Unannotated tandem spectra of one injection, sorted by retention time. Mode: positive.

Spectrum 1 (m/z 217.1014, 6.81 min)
{"mass_to_charge": [116.0527,131.0048,131.0321,133.9299,133.9687,136.0297,145.0030,149.0008,163.0093,217.0995], "rel_int": [109,114,114,109,118,156,199,147,137,1000]}

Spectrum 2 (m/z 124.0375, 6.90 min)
{"mass_to_charge": [84.9592,91.0291,108.9458,115.9613,124.0372], "rel_int": [37,37,23,37,1000]}

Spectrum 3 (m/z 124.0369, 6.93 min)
{"mass_to_charge": [113.9636,124.0372], "rel_int": [78,1000]}

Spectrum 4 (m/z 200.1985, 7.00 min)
{"mass_to_charge": [84.9612,88.0739,158.9570,165.0035,165.9989,166.9862,177.9520,181.1069,185.0768,200.2000], "rel_int": [87,92,131,89,95,87,131,98,89,1000]}

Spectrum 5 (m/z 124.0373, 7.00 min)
{"mass_to_charge": [82.0442,84.9608,96.0441,99.9486,102.9664,106.0247,120.9778,124.0376], "rel_int": [41,39,52,39,37,36,46,1000]}

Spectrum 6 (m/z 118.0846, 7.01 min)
{"mass_to_charge": [76.9319,95.0007,104.0196,118.0829], "rel_int": [131,161,117,1000]}

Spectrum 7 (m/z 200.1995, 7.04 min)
{"mass_to_charge": [84.9551,115.9934,131.0005,132.9821,135.0101,157.9693,175.9806,176.0218,181.0930,200.1973], "rel_int": [155,164,110,114,146,114,128,100,100,1000]}

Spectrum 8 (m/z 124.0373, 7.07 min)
{"mass_to_charge": [80.0505,124.0375], "rel_int": [103,1000]}

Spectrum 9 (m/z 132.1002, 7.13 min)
{"mass_to_charge": [86.0673,86.0964,92.8964,111.0153,112.0223,113.9617,117.0465,120.0245,120.9646,132.1008], "rel_int": [71,1000,68,51,79,91,68,110,59,688]}

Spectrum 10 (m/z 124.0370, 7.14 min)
{"mass_to_charge": [79.0551,80.0527,100.0117,100.9518,103.0232,105.0132,113.9588,116.9749,122.0127,124.0380], "rel_int": [51,48,46,38,43,43,78,22,40,1000]}

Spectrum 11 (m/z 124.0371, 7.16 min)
{"mass_to_charge": [96.0427,116.1268,124.0371], "rel_int": [86,73,1000]}

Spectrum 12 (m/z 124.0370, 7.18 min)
{"mass_to_charge": [84.9600,101.0047,124.0377], "rel_int": [40,61,1000]}

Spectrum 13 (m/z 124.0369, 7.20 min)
{"mass_to_charge": [99.9447,112.9452,115.9692,124.0372], "rel_int": [47,38,68,1000]}

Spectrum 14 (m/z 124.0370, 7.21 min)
{"mass_to_charge": [123.0517,124.0381,124.0866], "rel_int": [426,1000,414]}

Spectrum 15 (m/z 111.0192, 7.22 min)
{"mass_to_charge": [77.9977,87.0025,88.0049,96.0088,97.0074,98.9902,99.0130,101.0071,106.0171,111.0164], "rel_int": [194,1000,704,317,801,210,290,285,333,296]}

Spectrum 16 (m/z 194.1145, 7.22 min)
{"mass_to_charge": [89.8726,104.9877,123.9703,131.0007,134.8864,135.0024,135.0410,157.9707,186.0455,194.1174], "rel_int": [135,127,99,103,87,99,524,107,79,1000]}

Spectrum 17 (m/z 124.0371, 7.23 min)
{"mass_to_charge": [111.9334,124.0363], "rel_int": [27,1000]}

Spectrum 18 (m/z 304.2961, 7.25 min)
{"mass_to_charge": [81.0706,91.0533,212.2395,214.2410,218.1016,244.8874,256.8569,284.0259,285.2242,304.2979], "rel_int": [77,143,164,98,80,92,77,89,89,1000]}

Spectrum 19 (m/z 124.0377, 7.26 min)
{"mass_to_charge": [114.0165,115.9617,124.0378], "rel_int": [39,35,1000]}

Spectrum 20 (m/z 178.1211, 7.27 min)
{"mass_to_charge": [116.9329,131.0016,132.9944,149.0080,155.9745,160.0049,160.0810,163.0217,164.0153,178.1188], "rel_int": [119,406,105,105,146,105,96,137,114,1000]}

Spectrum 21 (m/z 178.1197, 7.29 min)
{"mass_to_charge": [100.9883,119.0476,149.0117,153.9354,155.9328,174.9530,178.1180], "rel_int": [110,92,78,199,64,67,1000]}

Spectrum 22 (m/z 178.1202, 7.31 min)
{"mass_to_charge": [119.0489,128.9596,130.9945,134.0111,153.9736,154.8885,155.9712,167.0224,168.9778,178.1210], "rel_int": [116,66,85,63,69,88,188,110,75,1000]}

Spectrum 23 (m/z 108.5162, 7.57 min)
{"mass_to_charge": [87.0021,89.0034,97.0062,97.9893,105.0260], "rel_int": [702,1000,638,447,724]}

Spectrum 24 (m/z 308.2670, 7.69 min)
{"mass_to_charge": [109.0724,115.0371,126.1030,175.9747,194.9871,240.1961,240.2307,241.2326,259.9127,308.2670], "rel_int": [165,97,181,84,79,67,624,230,116,1000]}

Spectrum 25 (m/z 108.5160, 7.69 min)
{"mass_to_charge": [77.9991,89.9016,94.9991,96.0066,98.0144,98.9486,99.0074], "rel_int": [909,455,1000,636,909,455,909]}

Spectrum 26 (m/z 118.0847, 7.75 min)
{"mass_to_charge": [75.9357,76.9317,80.0058,94.9403,104.0167,114.9497,118.0845], "rel_int": [39,121,55,34,51,49,1000]}

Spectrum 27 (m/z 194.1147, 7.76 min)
{"mass_to_charge": [113.9392,130.9985,135.0433,151.9138,168.9690,169.9530,170.9452,172.9855,188.9555,194.1158], "rel_int": [75,214,112,78,88,75,163,78,58,1000]}

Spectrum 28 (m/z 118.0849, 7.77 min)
{"mass_to_charge": [75.9308,94.9427,97.9912,105.0071,107.0097,114.9766,118.0840], "rel_int": [44,84,30,34,54,39,1000]}

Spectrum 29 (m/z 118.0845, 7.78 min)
{"mass_to_charge": [77.0035,94.9430,100.0691,118.0847], "rel_int": [24,144,38,1000]}

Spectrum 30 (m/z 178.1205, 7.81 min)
{"mass_to_charge": [91.0533,98.9722,115.9803,117.9427,119.0499,133.9286,134.0947,135.9221,149.0073,178.1179], "rel_int": [52,66,77,77,181,49,82,74,110,1000]}

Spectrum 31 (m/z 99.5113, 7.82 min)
{"mass_to_charge": [79.9955,81.9586,87.0033,96.0127,97.0065], "rel_int": [253,117,1000,253,531]}

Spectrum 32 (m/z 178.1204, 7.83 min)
{"mass_to_charge": [91.0504,98.9723,115.9789,119.0460,131.0023,131.0262,137.9172,149.0033,153.9314,178.1209], "rel_int": [84,72,69,62,150,40,103,93,69,1000]}

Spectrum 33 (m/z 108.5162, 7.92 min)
{"mass_to_charge": [78.0000,87.0040,88.5155,89.5076,93.5194,96.5290,97.5130,98.0115,98.5111,99.5110], "rel_int": [48,294,49,94,61,40,88,56,1000,134]}

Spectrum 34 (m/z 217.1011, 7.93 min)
{"mass_to_charge": [135.9244,136.9535,151.9361,174.9498,176.0804,193.0167,195.0137,204.0789,207.1359,217.1026], "rel_int": [120,112,93,174,143,112,301,127,116,1000]}

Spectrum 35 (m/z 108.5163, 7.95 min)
{"mass_to_charge": [77.9993,87.0051,96.0013,105.0125,107.0158], "rel_int": [1000,967,300,283,450]}

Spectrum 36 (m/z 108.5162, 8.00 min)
{"mass_to_charge": [87.0026,96.0087,97.5117,98.5111,104.5292], "rel_int": [223,282,55,1000,109]}

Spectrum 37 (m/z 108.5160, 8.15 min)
{"mass_to_charge": [77.9989,87.0042,96.0080,98.0191,100.9418,105.0100], "rel_int": [785,1000,342,418,228,240]}

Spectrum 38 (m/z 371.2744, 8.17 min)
{"mass_to_charge": [135.1174,193.0222,286.8776,336.8155,345.0281,351.3659,365.9259,365.9821,369.1797,371.2723], "rel_int": [164,87,81,97,87,81,111,124,101,1000]}

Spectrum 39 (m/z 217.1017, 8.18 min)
{"mass_to_charge": [131.0030,151.9405,169.0718,171.0048,174.9850,177.0042,193.1307,195.1470,206.9545,217.1012], "rel_int": [121,125,138,138,113,150,109,113,125,1000]}

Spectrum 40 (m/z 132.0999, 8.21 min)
{"mass_to_charge": [86.0958,97.0073,100.9412,104.0322,106.0127,108.9106,113.0587,115.9540,123.9640,132.0999], "rel_int": [1000,150,40,60,81,62,50,81,74,945]}

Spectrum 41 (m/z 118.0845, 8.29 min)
{"mass_to_charge": [76.9301,85.0254,95.9494,100.1128,104.9388,107.0225,112.9538,112.9847,116.0191,118.0850], "rel_int": [96,73,78,78,101,62,83,65,88,1000]}

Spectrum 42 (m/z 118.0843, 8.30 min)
{"mass_to_charge": [76.9309,94.9390,100.1127,104.9377,118.0840], "rel_int": [32,29,49,46,1000]}

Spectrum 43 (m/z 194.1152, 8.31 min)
{"mass_to_charge": [82.9829,86.0028,135.0366,135.1129,146.9750,164.9831,166.0093,168.9382,170.9436,194.1139], "rel_int": [115,162,231,81,98,231,90,94,77,1000]}

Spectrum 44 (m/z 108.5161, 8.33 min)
{"mass_to_charge": [85.0089,87.0059,88.0065,88.0368,96.0097,97.0076], "rel_int": [773,1000,830,642,547,868]}

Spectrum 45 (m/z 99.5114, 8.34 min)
{"mass_to_charge": [74.9362,87.0038,88.0032,90.9442,96.0070,97.0081,98.0042], "rel_int": [110,1000,179,162,434,364,202]}

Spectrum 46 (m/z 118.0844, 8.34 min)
{"mass_to_charge": [76.9324,89.0151,94.9425,100.1131,105.0140,118.0850], "rel_int": [115,63,47,56,44,1000]}

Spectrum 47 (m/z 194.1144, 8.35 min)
{"mass_to_charge": [120.0788,125.0453,135.0406,150.9725,152.0783,164.9825,166.0158,168.9398,188.9545,194.1158], "rel_int": [108,93,578,101,104,90,160,116,112,1000]}

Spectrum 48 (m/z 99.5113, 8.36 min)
{"mass_to_charge": [87.0042,88.0041,90.9474,91.0062,92.9493,96.0085,97.0079,98.0081], "rel_int": [225,1000,314,333,265,480,971,265]}

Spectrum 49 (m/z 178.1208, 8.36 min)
{"mass_to_charge": [119.0468,128.9412,130.9997,135.9339,137.9182,149.0071,153.9340,155.9717,161.0716,178.1198], "rel_int": [155,59,56,62,59,70,124,107,70,1000]}

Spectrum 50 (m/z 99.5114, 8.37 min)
{"mass_to_charge": [77.9993,78.9990,87.0000,88.0017,90.0067,95.9982,96.0141,97.0105,98.0058], "rel_int": [681,681,255,1000,404,532,1000,617,659]}

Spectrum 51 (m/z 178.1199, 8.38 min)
{"mass_to_charge": [119.0493,124.9465,130.9968,136.1176,149.0145,153.9326,160.0749,160.9633,166.0010,178.1189], "rel_int": [233,65,96,89,158,82,82,92,96,1000]}

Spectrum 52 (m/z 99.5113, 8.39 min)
{"mass_to_charge": [77.9970,87.0043,88.0028,89.0010,96.0084,97.0069,98.0053], "rel_int": [438,781,505,457,362,1000,381]}

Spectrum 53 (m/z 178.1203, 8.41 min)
{"mass_to_charge": [95.0630,116.9726,119.0459,126.9724,131.0027,135.9241,139.9814,149.0110,178.1198], "rel_int": [43,66,54,39,138,120,95,59,1000]}

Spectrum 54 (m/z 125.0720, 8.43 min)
{"mass_to_charge": [83.9565,84.0542,84.9605,101.9472,115.0248,115.9625,116.9706,125.0695], "rel_int": [312,214,339,179,295,473,366,1000]}

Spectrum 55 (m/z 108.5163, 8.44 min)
{"mass_to_charge": [80.9397,87.0023,95.0185,96.0080,98.0129,101.0139], "rel_int": [186,494,326,1000,116,227]}

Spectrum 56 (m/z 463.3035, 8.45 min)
{"mass_to_charge": [185.0485,214.9618,249.0378,274.9760,337.0374,379.7434,398.6645,406.8634,442.6891,463.2986], "rel_int": [102,96,86,89,92,89,115,92,96,1000]}

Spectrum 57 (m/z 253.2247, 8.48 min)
{"mass_to_charge": [82.9367,112.0273,141.1809,183.2028,195.0110,197.1694,204.9389,217.0554,234.1894,253.2247], "rel_int": [48,60,84,63,40,52,38,46,50,1000]}

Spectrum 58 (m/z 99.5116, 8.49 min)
{"mass_to_charge": [88.0026,90.9453,96.0090,97.0068], "rel_int": [1000,695,889,778]}

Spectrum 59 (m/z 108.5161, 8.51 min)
{"mass_to_charge": [87.0035,88.0015,96.0061,99.9472,105.0112], "rel_int": [1000,150,252,178,215]}

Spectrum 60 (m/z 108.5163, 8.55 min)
{"mass_to_charge": [77.9962,81.0684,87.0031,93.0249,96.0079,104.0270], "rel_int": [354,263,1000,364,273,222]}

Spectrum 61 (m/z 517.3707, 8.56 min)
{"mass_to_charge": [184.8941,215.1912,218.8316,321.0895,364.1255,424.7698,430.0628,431.1289,471.2318,517.3699], "rel_int": [130,147,103,106,110,130,127,127,123,1000]}

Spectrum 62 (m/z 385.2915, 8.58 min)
{"mass_to_charge": [205.0396,219.0567,283.8000,301.0295,306.9126,311.1040,342.7826,345.2446,363.2963,385.2880], "rel_int": [84,81,81,107,114,104,104,94,114,1000]}

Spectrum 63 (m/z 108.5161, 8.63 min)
{"mass_to_charge": [77.9997,87.0035,97.0090], "rel_int": [271,1000,235]}

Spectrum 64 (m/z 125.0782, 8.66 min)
{"mass_to_charge": [78.0331,84.0449,84.9595,101.9453,102.9586,115.9606,116.9718], "rel_int": [195,237,1000,212,288,280,288]}

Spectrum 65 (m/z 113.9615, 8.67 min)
{"mass_to_charge": [77.9420,80.9945,89.9996,98.9727,99.0035,100.9421,102.9878,113.9622], "rel_int": [98,163,236,98,114,77,146,1000]}

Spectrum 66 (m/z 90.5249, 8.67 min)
{"mass_to_charge": [78.0006,78.9972,87.0034,87.9537,88.0049,88.0234,89.0065], "rel_int": [112,98,1000,74,151,89,139]}

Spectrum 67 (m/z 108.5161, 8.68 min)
{"mass_to_charge": [77.0023,86.0054,87.0042,87.0601,96.0140,97.0084,98.0042], "rel_int": [246,239,1000,172,239,239,254]}

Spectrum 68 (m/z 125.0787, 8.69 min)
{"mass_to_charge": [84.9576,115.9429,115.9626,116.9670], "rel_int": [153,216,1000,604]}

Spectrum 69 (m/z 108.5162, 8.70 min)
{"mass_to_charge": [78.0026,87.0014,96.0087,105.0273], "rel_int": [205,1000,354,146]}

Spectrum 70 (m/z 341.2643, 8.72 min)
{"mass_to_charge": [149.0123,185.9131,248.9333,266.9520,291.1889,318.9961,322.0339,337.9221,339.1664,341.2634], "rel_int": [95,89,121,118,184,95,104,104,95,1000]}

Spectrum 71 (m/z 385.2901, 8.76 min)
{"mass_to_charge": [103.9548,140.9784,199.9272,269.0477,277.8689,309.1531,339.8395,367.1952,382.3322,385.2897], "rel_int": [103,92,103,114,100,92,118,114,125,1000]}

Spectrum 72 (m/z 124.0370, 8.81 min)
{"mass_to_charge": [90.9467,102.9550,108.0638,113.9604,115.9382,115.9621,116.9708,117.9942,124.0376], "rel_int": [35,58,46,25,42,146,53,78,1000]}

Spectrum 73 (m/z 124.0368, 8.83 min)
{"mass_to_charge": [83.0586,84.9608,99.9483,107.0568,113.0259,113.9610,115.9620,124.0369], "rel_int": [51,64,41,33,68,45,128,1000]}

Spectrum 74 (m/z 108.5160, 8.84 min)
{"mass_to_charge": [87.0053,88.0023,96.0111,98.0116], "rel_int": [295,364,852,1000]}

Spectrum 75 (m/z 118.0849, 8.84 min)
{"mass_to_charge": [76.9326,93.0016,104.0182,108.9612,109.9079,118.0845], "rel_int": [73,76,73,83,48,1000]}

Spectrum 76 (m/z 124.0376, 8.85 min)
{"mass_to_charge": [80.0465,106.0286,115.9654,116.9728,118.0762,124.0365], "rel_int": [67,48,50,67,34,1000]}

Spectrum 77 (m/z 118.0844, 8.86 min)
{"mass_to_charge": [76.9313,108.0178,115.9643,118.0846], "rel_int": [59,94,54,1000]}

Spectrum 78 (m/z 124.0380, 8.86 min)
{"mass_to_charge": [82.0643,83.0580,113.9588,115.9617,124.0373], "rel_int": [73,64,59,92,1000]}

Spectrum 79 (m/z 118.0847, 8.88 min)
{"mass_to_charge": [76.9329,94.9425,104.0151,118.0847], "rel_int": [39,115,45,1000]}

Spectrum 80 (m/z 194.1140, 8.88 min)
{"mass_to_charge": [135.0414,149.0083,153.9185,170.9834,187.0117,190.9934,194.1154], "rel_int": [160,96,41,130,102,119,1000]}

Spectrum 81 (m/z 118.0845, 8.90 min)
{"mass_to_charge": [74.9380,89.0002,94.9421,101.0614,104.0172,118.0844], "rel_int": [67,67,38,67,67,1000]}

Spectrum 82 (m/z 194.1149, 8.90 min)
{"mass_to_charge": [89.0549,118.9627,135.0435,148.0811,150.9886,152.0876,172.9769,176.9193,185.0209,194.1187], "rel_int": [64,82,396,67,131,67,76,87,96,1000]}

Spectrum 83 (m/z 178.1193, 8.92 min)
{"mass_to_charge": [91.0616,130.9991,135.9224,136.9827,137.9508,139.0259,153.9386,155.9187,155.9675,178.1201], "rel_int": [96,104,60,71,54,73,71,52,50,1000]}

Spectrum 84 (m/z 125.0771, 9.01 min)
{"mass_to_charge": [84.9461,84.9587,107.0568,115.0249,115.9616,116.9698], "rel_int": [317,305,244,439,890,1000]}

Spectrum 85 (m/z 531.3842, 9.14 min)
{"mass_to_charge": [164.9310,276.8404,337.1814,341.9554,342.0723,461.2521,471.4858,482.4870,516.8746,531.3868], "rel_int": [89,86,86,91,94,94,94,100,106,1000]}

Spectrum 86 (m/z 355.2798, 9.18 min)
{"mass_to_charge": [145.0967,214.9446,233.8958,246.9390,267.8159,286.8043,313.2120,314.7914,333.8286,355.2797], "rel_int": [60,60,66,93,72,60,78,60,75,1000]}

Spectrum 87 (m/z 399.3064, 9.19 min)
{"mass_to_charge": [119.9742,129.0544,227.8951,276.9282,297.7538,317.9038,331.0406,332.9525,366.9283,399.3047], "rel_int": [92,95,95,105,108,111,98,111,102,1000]}

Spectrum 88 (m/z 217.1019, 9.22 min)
{"mass_to_charge": [132.9588,134.9710,173.9569,174.9419,174.9556,176.0772,176.8900,177.9829,189.0930,217.1026], "rel_int": [135,98,98,98,110,139,114,98,114,1000]}

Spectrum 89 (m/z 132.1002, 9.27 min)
{"mass_to_charge": [86.0960,87.0992,101.0222,111.0197,113.9613,120.0146,132.1000], "rel_int": [996,48,102,41,144,64,1000]}

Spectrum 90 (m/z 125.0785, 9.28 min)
{"mass_to_charge": [84.9569,102.9519,103.0261,115.9636,116.9804], "rel_int": [698,488,674,1000,488]}

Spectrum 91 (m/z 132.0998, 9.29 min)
{"mass_to_charge": [86.0961,89.0005,102.1059,110.0167,111.0157,113.0538,117.9544,120.0221,121.9648,132.1007], "rel_int": [669,82,103,55,105,36,46,59,89,1000]}

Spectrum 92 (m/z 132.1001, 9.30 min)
{"mass_to_charge": [86.0959,88.0040,97.0097,97.9875,109.8443,115.9613,129.0282,132.0992], "rel_int": [960,127,73,59,66,141,80,1000]}

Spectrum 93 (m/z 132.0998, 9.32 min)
{"mass_to_charge": [80.8841,86.0967,87.0992,92.9308,109.0174,111.0183,112.0170,115.9768,121.9622,132.1006], "rel_int": [74,773,95,68,105,165,95,80,80,1000]}

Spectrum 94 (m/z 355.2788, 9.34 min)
{"mass_to_charge": [168.9801,183.0695,207.8203,251.3078,261.9807,276.8946,282.8963,294.9300,313.2899,355.2823], "rel_int": [152,116,125,205,121,121,165,121,130,1000]}

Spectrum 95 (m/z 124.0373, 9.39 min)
{"mass_to_charge": [83.0593,113.9618,116.9714,121.0189,124.0386], "rel_int": [76,57,38,86,1000]}

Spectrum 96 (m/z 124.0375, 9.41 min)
{"mass_to_charge": [83.0600,91.0225,99.9488,102.0169,116.9726,124.0374], "rel_int": [48,60,39,53,51,1000]}

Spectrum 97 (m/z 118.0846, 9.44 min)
{"mass_to_charge": [74.9515,76.9324,94.9425,97.0148,112.9583,118.0843], "rel_int": [37,86,125,47,24,1000]}

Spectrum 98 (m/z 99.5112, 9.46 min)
{"mass_to_charge": [74.9380,78.0014,87.0027,92.9458,98.0059], "rel_int": [276,244,1000,195,138]}

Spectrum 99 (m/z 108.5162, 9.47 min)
{"mass_to_charge": [78.9990,87.0033,95.0100,96.0096,99.9453], "rel_int": [437,1000,352,578,380]}

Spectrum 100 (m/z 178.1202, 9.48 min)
{"mass_to_charge": [91.0547,119.0467,135.9173,135.9372,137.9207,153.9380,155.9772,173.9370,178.1206], "rel_int": [55,135,39,52,70,78,49,47,1000]}

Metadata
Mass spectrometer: maXis
Sample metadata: run type: blank
Study: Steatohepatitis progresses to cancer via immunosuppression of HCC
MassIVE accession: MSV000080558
